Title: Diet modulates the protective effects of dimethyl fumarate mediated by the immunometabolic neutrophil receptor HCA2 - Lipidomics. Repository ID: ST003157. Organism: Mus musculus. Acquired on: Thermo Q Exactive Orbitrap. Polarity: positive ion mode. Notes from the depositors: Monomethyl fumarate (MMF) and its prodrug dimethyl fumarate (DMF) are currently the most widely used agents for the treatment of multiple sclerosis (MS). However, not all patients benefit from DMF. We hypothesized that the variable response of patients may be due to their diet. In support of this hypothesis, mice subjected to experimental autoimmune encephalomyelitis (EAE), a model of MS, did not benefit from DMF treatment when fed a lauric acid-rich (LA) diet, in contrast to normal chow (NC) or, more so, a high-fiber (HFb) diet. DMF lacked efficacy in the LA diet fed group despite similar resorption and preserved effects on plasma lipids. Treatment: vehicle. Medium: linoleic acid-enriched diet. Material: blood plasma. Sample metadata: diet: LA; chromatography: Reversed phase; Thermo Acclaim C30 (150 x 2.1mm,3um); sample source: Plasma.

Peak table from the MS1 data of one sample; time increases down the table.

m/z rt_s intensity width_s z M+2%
844.055 351 5.4e5 48 2 -
778.015 351 4.9e5 49 - -
913.595 351 4.6e5 60 2 -
881.828 351 4.2e5 27 - -
1155.419 351 4.0e5 28 - -
855.062 351 4.0e5 53 - -
1154.749 351 3.9e5 29 1 -
1199.446 351 3.8e5 27 - -
856.069 351 3.8e5 22 - -
877.074 351 3.6e5 59 2 -
845.566 351 3.5e5 24 - -
888.080 351 3.1e5 48 1 -
881.073 351 3.1e5 55 - -
1090.713 351 3.0e5 35 - -
837.802 351 3.0e5 20 - -
1076.709 351 3.0e5 29 - -
1091.046 351 2.8e5 20 - -
763.498 351 2.7e5 11 - -
1037.346 351 2.6e5 39 - -
1214.454 351 2.5e5 30 - -
1052.687 351 2.4e5 21 - -
833.300 354 7.9e5 39 2 -
855.565 354 7.8e5 33 - -
822.540 354 5.5e5 29 2 -
811.035 354 4.7e5 29 2 -
866.319 354 4.7e5 49 2 -
1060.693 354 4.0e5 46 1 -
1155.084 354 4.0e5 28 - -
778.769 354 3.5e5 45 - -
1081.036 354 3.5e5 27 - -
870.067 354 3.2e5 53 - -
1076.038 354 3.1e5 41 - -
1242.800 354 2.8e5 38 - -
1095.709 354 2.7e5 62 3 -
1124.725 354 2.7e5 33 1 -
580.433 356 1.1e7 13 1 6
602.415 356 1.8e6 13 1 -
833.551 356 8.5e5 41 1 -
800.280 356 6.6e5 46 2 -
789.022 356 4.2e5 54 2 -
866.068 356 3.5e5 53 - -
1090.380 356 3.2e5 17 - -
812.546 356 2.8e5 37 - -
1075.368 356 2.7e5 18 - -
676.491 359 8.0e6 15 1 10
698.473 359 1.2e6 15 1 -
748.489 359 8.7e5 12 1 -
800.531 359 5.8e5 28 2 -
1061.363 359 4.8e5 28 1 -
811.789 359 4.1e5 50 2 -
845.062 359 3.1e5 39 - -
632.465 359 2.8e5 18 - -
1052.356 359 2.4e5 30 - -
726.507 362 6.0e6 13 1 11
666.492 362 8.8e5 8 1 -
822.293 362 5.8e5 30 1 -
1061.029 362 5.4e5 37 - -
778.267 362 4.9e5 48 - -
1046.019 362 4.2e5 36 3 -
789.776 362 3.7e5 48 2 -
1081.371 362 3.4e5 30 - -
767.009 362 2.5e5 33 2 -
1016.668 364 6.3e5 56 3 -
1031.343 364 5.3e5 56 3 -
604.460 364 4.2e5 12 1 -
389.973 364 2.3e5 61 - -
1002.662 365 1.0e6 41 - -
778.518 365 4.3e5 35 2 -
1226.809 365 3.3e5 12 1 -
1231.762 365 3.0e5 10 1 -
780.554 367 1.1e6 13 1 -
1001.993 367 7.4e5 57 3 -
562.450 367 5.0e5 10 - -
756.254 367 3.7e5 47 - -
606.414 367 3.3e5 10 - -
1047.695 367 3.2e5 19 - -
1048.032 367 2.5e5 25 - -
1037.681 367 2.4e5 38 - -
592.460 367 2.4e5 8 - -
1017.338 369 8.2e5 39 1 14
1017.673 369 5.5e5 47 3 -
649.528 371 2.1e6 11 1 8
792.477 371 6.4e5 15 1 -
671.510 371 6.4e5 13 1 -
1032.684 371 4.0e5 31 3 -
804.544 371 2.8e5 9 - -
767.763 371 2.7e5 51 2 -
745.247 371 2.7e5 54 1 -
724.489 373 2.8e6 13 1 -
987.318 373 8.3e5 51 3 -
957.967 373 8.0e5 58 3 -
1002.997 373 6.2e5 44 3 -
661.528 375 4.9e6 11 1 8
683.510 375 1.7e6 11 1 10
972.643 375 8.2e5 60 3 -
693.555 375 7.0e5 11 1 -
989.331 375 4.1e5 23 - -
777.583 375 3.6e5 15 1 -
495.441 375 3.2e5 9 - -
989.667 375 2.8e5 18 - -
774.565 376 1.6e6 22 1 -
606.476 376 7.7e5 11 1 -
650.441 376 3.1e5 9 - -
628.458 376 2.9e5 9 - -
588.466 376 2.6e5 10 - -
943.292 379 7.3e5 52 3 -
699.544 379 2.9e5 28 1 -
928.617 380 6.8e5 62 3 -
988.995 380 5.5e5 23 - -
706.547 382 8.4e5 11 1 12
526.483 382 6.1e5 11 1 -
521.457 382 4.1e5 15 1 -
428.389 382 3.4e5 8 1 -
544.494 382 3.3e5 11 - -
852.555 382 3.3e5 18 1 -
446.399 382 2.3e5 8 - -
664.492 383 8.4e5 13 1 -
958.972 383 6.1e5 55 3 -
973.984 383 5.8e5 31 3 -
1138.758 383 4.8e5 7 1 -
1558.846 383 2.6e5 9 1 -
597.413 383 2.4e5 11 1 -
686.183 385 6.2e5 9 1 45
913.942 385 5.9e5 38 3 -
1358.781 385 5.2e5 9 1 34
1159.686 385 3.4e5 7 1 -
1143.711 385 2.8e5 11 1 -
1380.762 385 2.7e5 9 1 36
691.539 387 2.9e6 11 1 -
713.521 387 7.8e5 11 1 -
579.460 387 6.4e5 22 1 -
899.266 387 4.9e5 67 3 -
618.477 387 3.8e5 18 - -
601.442 387 3.6e5 27 1 -
774.508 387 3.3e5 15 1 -
752.523 389 2.1e6 15 1 -
571.473 389 5.8e5 10 1 -
853.485 389 2.6e5 10 1 -
875.467 389 2.4e5 10 1 -
746.534 389 2.3e5 39 1 -
848.529 389 2.3e5 10 1 -
576.466 391 3.1e6 10 1 5
722.534 391 1.6e6 31 - -
620.430 391 1.4e6 10 1 -
598.448 391 1.0e6 10 1 -
558.455 391 5.0e5 10 - -
690.508 391 4.9e5 17 1 -
884.591 391 4.5e5 36 - -
687.544 391 3.6e5 19 1 -
856.513 391 3.6e5 12 1 -
915.283 391 3.5e5 32 1 -
870.585 391 3.2e5 45 - -
626.216 391 3.2e5 10 - -
688.418 391 3.2e5 10 - -
756.405 391 2.9e5 10 1 -
930.631 391 2.8e5 22 - -
900.607 391 2.5e5 30 - -
620.466 391 2.4e5 15 1 -
843.659 395 2.5e5 11 1 -
935.753 397 3.9e6 9 1 17
594.450 397 3.0e6 11 1 7
828.555 397 1.6e6 17 1 -
712.534 397 1.2e6 11 1 9
592.470 397 1.2e6 13 1 6
439.378 397 7.8e5 9 1 -
802.538 397 7.2e5 27 1 -
495.345 397 6.7e5 11 - -
884.925 397 5.2e5 39 1 13
547.472 397 5.2e5 9 1 -
690.552 397 4.5e5 9 - -
900.270 397 3.7e5 32 1 -
869.915 397 3.1e5 51 3 -
885.595 397 3.0e5 44 - -
636.497 397 3.0e5 18 1 -
567.439 397 3.0e5 13 1 -
915.620 397 3.0e5 26 - -
510.488 397 2.9e5 7 1 -
547.358 397 2.8e5 11 - -
900.944 397 2.5e5 25 - -
717.555 398 3.3e6 10 1 10
447.345 398 8.7e5 26 1 -
739.537 398 7.6e5 10 - -
616.432 398 5.2e5 11 1 -
818.591 398 4.4e5 13 1 12
885.260 398 4.1e5 39 1 -
756.522 398 2.8e5 9 1 -
620.492 402 9.3e5 10 1 -
664.457 402 3.7e5 10 1 -
642.474 402 3.3e5 10 1 -
602.482 402 2.8e5 12 1 -
566.455 404 1.3e6 15 1 7
1261.765 404 8.3e5 11 1 25
1283.746 404 4.4e5 11 1 28
741.528 404 2.6e5 14 - -
878.570 405 3.9e6 15 1 17
469.329 405 1.1e6 11 1 -
900.552 405 5.3e5 18 - -
844.606 405 3.8e5 12 1 20
693.528 405 2.6e5 15 - -
832.512 407 8.7e5 11 - -
505.386 407 2.4e5 13 1 -
1247.758 409 2.6e5 8 1 -
647.505 409 2.5e5 19 1 -
854.495 409 2.5e5 8 1 -
599.428 411 3.9e5 9 - -
716.522 411 3.5e5 50 1 -
744.515 411 3.2e5 20 1 -
901.554 411 2.9e5 16 - -
821.227 411 2.9e5 21 3 -
728.522 412 7.4e6 22 1 -
750.504 412 1.5e6 18 1 -
833.500 412 7.8e5 10 1 -
901.486 412 5.9e5 13 1 -
782.498 412 5.2e5 21 1 -
806.886 412 4.9e5 17 - -
782.571 412 4.6e5 8 - -
755.486 412 4.4e5 13 - -
817.642 412 4.1e5 10 - -
1042.529 412 4.1e5 13 - -
807.221 412 3.3e5 25 - -
969.474 412 3.1e5 10 1 -
1064.507 412 3.0e5 13 - -
1001.687 412 2.5e5 16 2 -
800.519 415 9.7e6 13 1 -
765.512 415 3.2e6 13 1 -
1372.061 415 2.0e6 10 1 -
638.451 415 1.4e6 15 1 14
713.498 415 1.3e6 13 1 -
868.507 415 1.0e6 13 1 -
657.532 415 9.1e5 15 1 -
1475.053 415 7.9e5 10 1 -
512.467 415 7.0e5 15 1 -
710.516 415 5.5e5 10 - -
469.364 415 4.9e5 15 - -
816.493 415 4.7e5 13 1 58
791.875 415 4.6e5 19 3 -
979.673 415 4.0e5 13 - -
772.547 418 4.2e6 19 1 -
804.610 418 2.0e6 14 1 -
1375.020 418 1.8e6 11 1 -
822.562 418 1.7e6 34 1 -
794.529 418 1.5e6 16 1 -
810.528 418 1.1e6 11 - -
1353.041 418 7.0e5 11 - -
957.658 418 4.5e5 25 2 -
844.546 418 2.8e5 13 - -
768.474 421 4.6e6 17 1 10
748.547 421 3.2e6 15 1 17
783.591 421 2.4e6 11 1 18
788.547 421 1.3e6 11 - -
1215.766 421 1.2e6 19 1 -
770.530 421 9.9e5 22 1 -
480.277 421 9.4e5 11 - -
848.577 421 6.9e5 27 - -
766.566 421 6.2e5 11 - -
777.200 421 6.1e5 17 - -
777.867 421 5.6e5 15 3 -
836.463 421 5.6e5 14 - -
808.585 421 3.9e5 17 1 -
758.444 421 3.6e5 14 - -
1226.808 421 2.4e5 21 - -
816.550 421 2.4e5 16 - -
876.549 424 1.0e7 14 1 15
1394.774 424 8.6e6 14 1 30
1389.819 424 6.7e6 14 1 33
1210.810 424 3.1e6 11 1 41
1377.984 424 2.3e6 11 1 39
1356.003 424 2.2e6 11 1 36
716.461 424 1.9e6 17 1 14
609.467 424 1.1e6 17 - -
641.414 424 1.0e6 17 1 -
1554.046 424 9.8e5 11 1 -
1354.782 424 8.0e5 11 - -
1417.762 424 7.9e5 11 - -
762.525 424 7.9e5 17 3 -
944.537 424 7.7e5 17 1 -
785.463 424 5.9e5 26 - -
980.174 424 5.4e5 27 - -
737.555 424 5.2e5 11 - -
842.508 424 3.9e5 29 - -
846.560 424 3.6e5 33 1 -
926.487 424 3.5e5 15 - -
549.411 424 2.9e5 15 - -
1484.742 424 2.8e5 14 - -
256.299 424 2.7e5 192 - -
826.534 426 1.0e7 23 1 20
705.551 426 4.7e6 11 1 -
798.562 426 4.7e6 23 1 -
1401.037 426 3.1e6 8 1 -
1403.997 426 1.8e6 12 1 36
739.512 426 1.1e6 17 1 -
1504.026 426 1.0e6 11 1 -
494.565 426 9.3e5 12 1 -
683.547 426 7.3e5 12 - -
719.872 426 5.5e5 11 - -
1356.790 426 3.9e5 11 - -
892.524 426 3.8e5 14 - -
913.626 426 3.4e5 17 - -
743.568 426 3.2e5 20 - -
1501.063 426 3.1e5 17 - -
786.598 426 2.4e5 36 - -
791.527 429 2.4e6 14 - -
874.555 429 2.3e6 12 1 -
1427.052 429 1.9e6 9 1 -
776.574 429 1.4e6 39 1 -
1382.017 429 1.4e6 12 1 -
820.544 429 1.2e6 23 - -
1408.033 429 1.0e6 9 1 -
894.522 429 1.0e6 26 1 -
664.465 429 7.6e5 14 - -
747.849 429 6.8e5 17 3 -
927.500 429 5.2e5 12 - -
808.511 429 3.6e5 17 - -
1113.258 429 3.5e5 14 - -
935.645 429 3.1e5 17 2 -
784.460 429 3.0e5 12 - -
958.662 429 2.5e5 20 - -
794.490 432 3.2e6 17 1 12
634.479 432 1.5e6 15 1 -
742.477 432 1.2e6 15 1 -
1169.712 432 1.1e6 15 1 -
1430.834 432 1.0e6 12 1 -
1454.016 432 8.9e5 14 - -
1430.011 432 8.4e5 12 1 -
1580.061 432 7.0e5 15 1 -
733.174 432 6.9e5 21 3 -
667.430 432 6.1e5 20 - -
597.486 432 6.1e5 17 - -
859.517 432 4.5e5 17 - -
811.480 432 4.0e5 30 - -
720.572 432 3.6e5 12 - -
844.506 435 5.1e6 15 1 -
792.493 435 1.8e6 15 1 -
1530.046 435 1.7e6 12 1 -
1458.050 435 1.7e6 12 1 -
1480.029 435 1.6e6 12 1 -
1105.695 435 1.2e6 9 - -
1477.067 435 1.1e6 17 1 41
1083.712 435 8.6e5 12 - -
718.499 435 7.9e5 15 3 -
980.481 435 4.6e5 17 - -
858.520 435 4.5e5 15 - -
1398.799 435 3.8e5 20 1 -
914.133 435 3.4e5 12 - -
694.522 438 2.6e6 12 1 -
654.529 438 1.5e6 12 - -
829.678 438 8.3e5 15 1 -
1243.752 438 8.1e5 12 1 -
861.496 438 7.1e5 12 - -
912.493 438 7.0e5 12 - -
851.596 438 5.0e5 19 - -
813.533 438 3.0e5 12 - -
774.563 441 7.6e6 15 1 -
796.545 441 1.8e6 15 1 -
1556.061 441 1.2e6 34 1 -
762.504 441 1.0e6 12 - -
1606.079 441 9.6e5 15 1 -
1068.732 441 4.8e5 21 2 -
1090.745 441 4.4e5 24 2 -
911.511 441 2.9e5 20 - -
630.446 444 3.6e6 16 1 -
870.521 444 3.4e6 19 1 18
920.537 444 3.0e6 15 1 -
727.574 444 2.0e6 19 1 -
590.480 444 1.9e6 12 - -
1506.046 444 1.6e6 16 1 -
780.477 444 1.5e6 13 - -
1632.097 444 1.5e6 12 1 -
818.507 444 1.4e6 19 1 -
868.523 444 1.2e6 12 1 -
703.824 444 8.5e5 19 3 -
1046.719 444 7.3e5 22 2 -
1179.799 444 5.4e5 15 - -
704.825 444 4.4e5 10 - -
887.511 444 4.0e5 32 - -
1482.047 447 1.0e7 16 1 61
1460.066 447 9.7e6 16 1 45
1532.062 447 6.2e6 16 1 -
1510.078 447 5.7e6 19 1 -
677.558 447 4.7e6 16 1 -
1582.078 447 4.7e6 13 1 -
768.493 447 4.2e6 16 1 -
1117.283 447 1.5e6 10 - -
1167.298 447 9.5e5 13 2 -
784.564 447 9.3e5 19 - -
810.477 447 9.2e5 16 - -
1456.031 447 9.0e5 13 1 -
1434.047 447 8.2e5 22 - -
1024.706 447 8.1e5 26 2 -
1600.053 447 7.3e5 13 1 -
1360.978 447 6.5e5 13 - -
1129.783 447 6.5e5 9 2 -
1026.210 447 5.7e5 26 - -
956.478 447 5.3e5 13 - -
1192.305 447 5.1e5 22 - -
1154.291 447 4.5e5 18 2 -
864.533 447 4.5e5 13 - -
803.036 447 4.4e5 16 - -
938.510 447 4.3e5 13 - -
810.595 447 4.2e5 40 - -
